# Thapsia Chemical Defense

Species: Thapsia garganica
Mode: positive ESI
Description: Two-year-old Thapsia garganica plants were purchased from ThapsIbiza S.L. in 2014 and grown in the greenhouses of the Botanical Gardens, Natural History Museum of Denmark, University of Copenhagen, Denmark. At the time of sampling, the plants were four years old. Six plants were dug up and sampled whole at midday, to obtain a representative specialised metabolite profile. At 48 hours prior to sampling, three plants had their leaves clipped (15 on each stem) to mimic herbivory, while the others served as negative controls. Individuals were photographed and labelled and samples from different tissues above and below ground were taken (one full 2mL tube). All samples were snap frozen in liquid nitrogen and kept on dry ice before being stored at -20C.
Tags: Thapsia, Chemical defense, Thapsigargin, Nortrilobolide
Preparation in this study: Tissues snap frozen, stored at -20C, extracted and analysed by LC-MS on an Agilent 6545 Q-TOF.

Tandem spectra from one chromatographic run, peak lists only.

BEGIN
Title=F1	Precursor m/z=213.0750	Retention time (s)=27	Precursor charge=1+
#m/e  rel. int.
151.734  1000
END

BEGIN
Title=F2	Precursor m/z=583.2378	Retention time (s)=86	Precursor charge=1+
#m/e  rel. int.
521.234  1000
537.230  624
347.093  372
333.078  296
335.095  258
494.209  249
389.201  160
289.140  160
251.043  153
538.236  152
END

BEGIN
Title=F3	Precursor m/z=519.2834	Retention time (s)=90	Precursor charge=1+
#m/e  rel. int.
519.282  1000
382.149  707
338.158  176
87.079  70
383.154  49
475.292  47
131.129  43
279.144  29
60.056  26
73.063  24
END

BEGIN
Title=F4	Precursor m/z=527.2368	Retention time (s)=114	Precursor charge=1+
#m/e  rel. int.
390.103  1000
527.235  736
332.074  408
183.073  118
319.065  76
END

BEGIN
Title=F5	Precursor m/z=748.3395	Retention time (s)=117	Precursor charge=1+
#m/e  rel. int.
341.173  1000
342.176  909
386.165  343
385.163  337
297.181  66
298.186  62
END

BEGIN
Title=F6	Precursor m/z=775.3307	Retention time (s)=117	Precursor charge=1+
#m/e  rel. int.
385.163  1000
775.331  378
413.158  101
386.165  35
END

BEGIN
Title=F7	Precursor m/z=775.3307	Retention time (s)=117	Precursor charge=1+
#m/e  rel. int.
385.163  1000
341.173  158
413.156  108
386.167  65
END

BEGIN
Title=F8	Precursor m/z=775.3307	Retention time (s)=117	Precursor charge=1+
#m/e  rel. int.
341.172  1000
385.163  328
337.139  118
297.183  85
342.175  44
413.158  42
369.166  30
END

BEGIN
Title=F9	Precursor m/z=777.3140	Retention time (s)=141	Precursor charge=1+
#m/e  rel. int.
357.134  1000
283.133  259
389.159  235
329.139  198
311.128  180
269.117  138
361.165  82
343.154  71
297.112  50
315.123  48
END

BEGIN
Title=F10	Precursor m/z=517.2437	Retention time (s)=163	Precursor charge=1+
#m/e  rel. int.
249.088  1000
111.041  926
179.083  598
157.101  591
83.010  407
327.156  136
355.151  130
111.004  100
267.098  74
267.135  51
END

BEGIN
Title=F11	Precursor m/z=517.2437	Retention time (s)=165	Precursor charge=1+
#m/e  rel. int.
249.088  1000
111.041  844
157.101  570
179.083  503
83.010  368
327.157  121
111.005  117
355.152  97
267.099  82
267.134  43
END

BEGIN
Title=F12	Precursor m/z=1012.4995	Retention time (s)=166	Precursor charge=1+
#m/e  rel. int.
327.156  1000
517.240  767
518.244  762
328.160  469
355.151  242
111.041  233
249.088  208
356.154  142
179.082  140
267.098  118
END

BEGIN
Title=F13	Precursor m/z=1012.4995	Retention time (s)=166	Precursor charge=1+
#m/e  rel. int.
111.041  1000
249.089  982
179.083  762
327.156  526
83.010  471
250.092  406
157.101  348
328.160  293
180.086  256
267.099  219
END

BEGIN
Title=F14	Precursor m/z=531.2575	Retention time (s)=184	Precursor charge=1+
#m/e  rel. int.
341.172  1000
125.056  598
179.083  188
531.256  183
281.151  143
249.089  129
429.188  128
267.098  84
369.166  80
327.191  72
END

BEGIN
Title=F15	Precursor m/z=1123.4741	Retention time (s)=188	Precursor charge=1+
#m/e  rel. int.
517.204  1000
629.256  261
1123.470  108
518.207  30
END

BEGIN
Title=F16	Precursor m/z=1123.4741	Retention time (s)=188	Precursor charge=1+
#m/e  rel. int.
517.205  1000
181.084  928
629.256  372
417.152  316
83.049  307
291.122  213
469.184  85
518.207  63
569.236  62
227.089  38
END

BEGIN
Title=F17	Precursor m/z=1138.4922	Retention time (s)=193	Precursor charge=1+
#m/e  rel. int.
529.205  1000
530.208  826
632.275  103
631.271  82
193.083  56
531.210  42
291.122  32
END

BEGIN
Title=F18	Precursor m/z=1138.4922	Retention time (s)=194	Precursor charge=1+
#m/e  rel. int.
193.083  1000
529.204  812
530.207  634
83.049  383
429.152  367
291.122  263
430.155  179
194.086  170
632.274  156
631.271  133
END

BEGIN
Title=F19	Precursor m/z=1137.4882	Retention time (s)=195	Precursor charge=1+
#m/e  rel. int.
529.205  1000
193.083  747
83.049  335
429.153  286
291.123  257
631.270  153
530.207  89
239.090  70
END

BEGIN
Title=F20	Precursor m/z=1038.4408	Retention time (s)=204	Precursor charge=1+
#m/e  rel. int.
195.099  1000
531.220  584
83.049  476
193.083  425
291.123  315
431.168  288
529.204  190
530.208  179
532.224  173
429.152  100
END

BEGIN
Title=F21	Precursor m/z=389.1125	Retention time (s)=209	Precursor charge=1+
#m/e  rel. int.
223.063  1000
149.045  429
281.051  424
297.083  191
207.032  105
355.070  100
224.065  50
END

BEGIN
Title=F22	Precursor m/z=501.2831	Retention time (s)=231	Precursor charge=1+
#m/e  rel. int.
357.167  1000
251.104  740
501.281  417
269.115  151
358.171  79
401.156  77
291.121  64
END

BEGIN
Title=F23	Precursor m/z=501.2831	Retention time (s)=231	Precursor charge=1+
#m/e  rel. int.
251.104  1000
269.114  348
357.167  335
83.049  185
401.154  117
291.122  93
225.124  65
252.107  52
233.117  38
235.095  37
END

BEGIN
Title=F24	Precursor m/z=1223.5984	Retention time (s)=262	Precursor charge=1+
#m/e  rel. int.
573.267  1000
237.145  291
291.123  258
673.321  176
473.214  137
83.048  106
283.152  35
END

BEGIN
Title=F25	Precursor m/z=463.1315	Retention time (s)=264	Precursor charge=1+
#m/e  rel. int.
281.051  1000
223.064  732
207.032  247
355.070  216
149.044  141
73.046  128
266.999  115
341.018  58
297.083  54
282.052  48
END

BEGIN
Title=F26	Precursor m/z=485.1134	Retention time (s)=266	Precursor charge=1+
#m/e  rel. int.
186.221  1000
210.034  934
209.027  678
208.034  629
267.016  586
353.158  526
205.053  320
452.501  225
133.100  203
50.991  191
END

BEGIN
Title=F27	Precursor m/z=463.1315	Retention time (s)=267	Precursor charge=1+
#m/e  rel. int.
223.064  1000
281.051  736
297.082  693
371.101  348
149.045  294
355.070  286
429.090  66
73.047  56
224.064  50
445.121  48
END

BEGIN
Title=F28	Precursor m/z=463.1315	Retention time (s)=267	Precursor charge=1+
#m/e  rel. int.
281.052  1000
223.064  756
207.032  346
355.070  264
149.045  200
266.999  143
73.047  120
341.017  56
297.082  46
282.052  44
END

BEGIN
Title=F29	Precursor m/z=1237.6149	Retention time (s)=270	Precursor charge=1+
#m/e  rel. int.
573.267  1000
237.146  515
687.334  330
473.214  196
291.122  160
83.049  89
574.270  46
627.313  43
527.261  33
688.336  31
END

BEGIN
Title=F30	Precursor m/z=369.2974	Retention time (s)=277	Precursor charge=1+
#m/e  rel. int.
181.867  1000
86.058  863
235.134  799
301.161  318
129.033  235
40.959  161
119.082  104
86.086  78
129.116  71
60.042  64
END

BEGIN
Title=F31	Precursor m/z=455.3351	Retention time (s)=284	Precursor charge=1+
#m/e  rel. int.
295.199  1000
99.079  860
165.092  823
186.880  267
118.835  261
295.275  118
358.255  98
165.132  83
165.159  59
99.117  32
END

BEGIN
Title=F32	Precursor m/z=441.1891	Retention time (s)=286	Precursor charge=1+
#m/e  rel. int.
441.188  1000
331.115  237
330.109  163
169.026  29
133.061  16
352.186  15
184.047  14
257.152  12
407.260  9
413.188  8
END

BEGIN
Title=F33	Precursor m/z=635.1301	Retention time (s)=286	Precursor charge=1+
#m/e  rel. int.
635.128  1000
141.123  126
85.099  75
293.212  68
209.032  50
203.030  50
59.047  29
141.147  14
363.356  10
631.206  9
END

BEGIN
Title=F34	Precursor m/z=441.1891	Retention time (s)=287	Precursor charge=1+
#m/e  rel. int.
330.107  1000
203.032  862
331.115  469
441.190  226
259.130  73
45.034  73
332.116  72
130.048  72
369.167  54
287.120  49
END

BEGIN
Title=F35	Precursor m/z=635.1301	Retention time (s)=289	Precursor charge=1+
#m/e  rel. int.
635.127  1000
191.071  104
228.068  97
336.911  60
367.280  51
70.071  41
383.236  39
344.305  36
631.783  21
543.124  19
END

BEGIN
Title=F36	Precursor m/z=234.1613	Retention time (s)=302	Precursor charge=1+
#m/e  rel. int.
122.067  1000
176.119  958
110.072  940
160.087  604
120.092  462
216.152  449
149.094  383
234.162  375
175.111  341
161.089  246
END

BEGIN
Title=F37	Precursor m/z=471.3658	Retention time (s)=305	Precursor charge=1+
#m/e  rel. int.
471.364  1000
134.982  173
327.223  36
83.085  22
264.093  19
83.049  14
182.175  13
468.718  13
439.215  8
468.751  7
END

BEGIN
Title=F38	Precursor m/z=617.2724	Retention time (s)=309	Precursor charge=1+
#m/e  rel. int.
617.273  1000
83.049  928
291.122  241
281.148  136
519.357  100
350.128  64
83.075  63
186.218  50
329.097  47
517.219  44
END

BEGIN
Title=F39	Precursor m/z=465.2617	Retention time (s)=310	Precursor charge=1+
#m/e  rel. int.
465.258  1000
289.118  993
211.076  565
307.125  410
321.144  409
140.033  228
323.253  170
463.485  163
88.074  97
END

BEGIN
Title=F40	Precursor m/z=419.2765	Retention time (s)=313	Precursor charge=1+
#m/e  rel. int.
60.044  1000
182.110  936
133.086  365
275.145  264
272.014  242
60.058  166
60.083  91
END

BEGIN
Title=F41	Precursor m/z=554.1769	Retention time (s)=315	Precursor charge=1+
#m/e  rel. int.
355.070  1000
223.064  394
371.102  386
281.052  191
266.999  132
73.047  79
297.083  65
356.072  57
207.032  49
341.017  42
END

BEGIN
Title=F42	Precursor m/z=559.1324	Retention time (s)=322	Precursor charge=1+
#m/e  rel. int.
559.129  1000
220.954  740
131.083  730
226.045  579
73.046  438
209.027  420
365.054  388
223.051  348
458.426  288
55.054  287
END

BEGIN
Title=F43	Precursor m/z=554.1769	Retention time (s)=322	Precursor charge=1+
#m/e  rel. int.
355.069  1000
223.063  520
371.101  355
281.052  256
297.079  100
266.998  90
429.088  53
207.031  49
356.069  43
224.067  35
END

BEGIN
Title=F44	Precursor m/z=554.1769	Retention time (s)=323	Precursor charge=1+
#m/e  rel. int.
207.031  1000
73.046  941
281.051  931
266.999  802
223.064  262
147.065  125
355.071  102
265.020  69
341.016  65
224.063  64
END

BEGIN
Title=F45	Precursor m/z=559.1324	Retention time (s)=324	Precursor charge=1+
#m/e  rel. int.
559.127  1000
81.069  957
491.209  801
448.183  706
513.371  673
353.070  668
208.032  434
398.218  419
60.044  406
531.263  210
END

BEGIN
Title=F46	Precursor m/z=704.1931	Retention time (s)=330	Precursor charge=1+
#m/e  rel. int.
371.101  1000
355.071  799
223.064  528
429.088  475
447.100  334
299.062  329
445.122  205
575.501  195
281.051  180
297.082  170
END

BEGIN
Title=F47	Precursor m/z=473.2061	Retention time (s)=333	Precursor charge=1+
#m/e  rel. int.
307.159  1000
193.017  750
134.981  386
281.053  213
233.139  163
223.064  152
207.035  134
209.018  127
249.078  126
235.064  97
END

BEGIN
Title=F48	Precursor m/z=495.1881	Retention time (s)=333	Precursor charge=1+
#m/e  rel. int.
495.188  1000
133.086  70
156.963  67
45.032  56
463.220  34
301.140  32
62.982  31
217.158  21
492.601  14
493.229  12
END

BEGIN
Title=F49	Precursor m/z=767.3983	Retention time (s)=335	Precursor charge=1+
#m/e  rel. int.
723.409  1000
767.398  294
399.178  155
724.412  71
END

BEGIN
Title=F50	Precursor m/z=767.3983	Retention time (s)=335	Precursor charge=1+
#m/e  rel. int.
399.179  1000
723.408  233
339.159  125
325.236  76
663.383  66
443.171  35
END

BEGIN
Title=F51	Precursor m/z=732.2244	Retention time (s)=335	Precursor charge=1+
#m/e  rel. int.
46.065  1000
355.071  229
552.500  136
570.507  123
281.053  111
371.104  88
177.114  68
47.067  59
133.085  54
534.484  53
END

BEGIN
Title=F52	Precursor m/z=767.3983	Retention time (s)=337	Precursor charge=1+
#m/e  rel. int.
723.406  1000
767.399  327
399.180  220
724.410  104
186.220  44
429.092  31
END

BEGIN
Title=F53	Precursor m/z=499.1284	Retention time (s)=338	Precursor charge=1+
#m/e  rel. int.
149.095  1000
238.081  703
64.978  208
499.126  197
329.972  183
45.013  115
149.140  81
238.138  61
65.000  53
149.161  41
END

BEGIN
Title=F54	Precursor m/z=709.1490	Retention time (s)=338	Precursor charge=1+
#m/e  rel. int.
709.147  1000
597.480  61
385.158  23
229.144  16
59.048  16
365.234  14
211.130  12
225.164  11
323.162  11
434.060  11
END

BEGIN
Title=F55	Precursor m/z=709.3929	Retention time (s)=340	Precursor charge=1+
#m/e  rel. int.
709.392  1000
365.230  14
385.161  10
186.220  7
END

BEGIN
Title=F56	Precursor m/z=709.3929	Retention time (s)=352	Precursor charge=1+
#m/e  rel. int.
665.403  1000
709.395  516
597.487  64
341.172  49
666.406  43
END

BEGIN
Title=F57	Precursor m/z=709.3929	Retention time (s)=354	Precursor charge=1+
#m/e  rel. int.
709.393  1000
665.402  168
666.409  12
341.172  5
END

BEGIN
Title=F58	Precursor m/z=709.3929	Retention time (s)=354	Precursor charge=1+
#m/e  rel. int.
341.172  1000
665.402  992
297.182  312
325.237  306
385.161  90
269.211  65
342.175  59
666.405  58
223.205  54
67.054  44
END

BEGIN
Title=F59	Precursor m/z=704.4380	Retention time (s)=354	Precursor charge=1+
#m/e  rel. int.
325.238  1000
704.436  383
687.410  140
575.502  109
271.170  42
299.163  36
345.167  33
END

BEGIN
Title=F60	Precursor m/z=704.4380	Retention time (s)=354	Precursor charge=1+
#m/e  rel. int.
325.238  1000
575.504  110
271.169  99
326.242  50
687.406  48
239.141  44
299.166  43
317.173  37
325.322  33
END
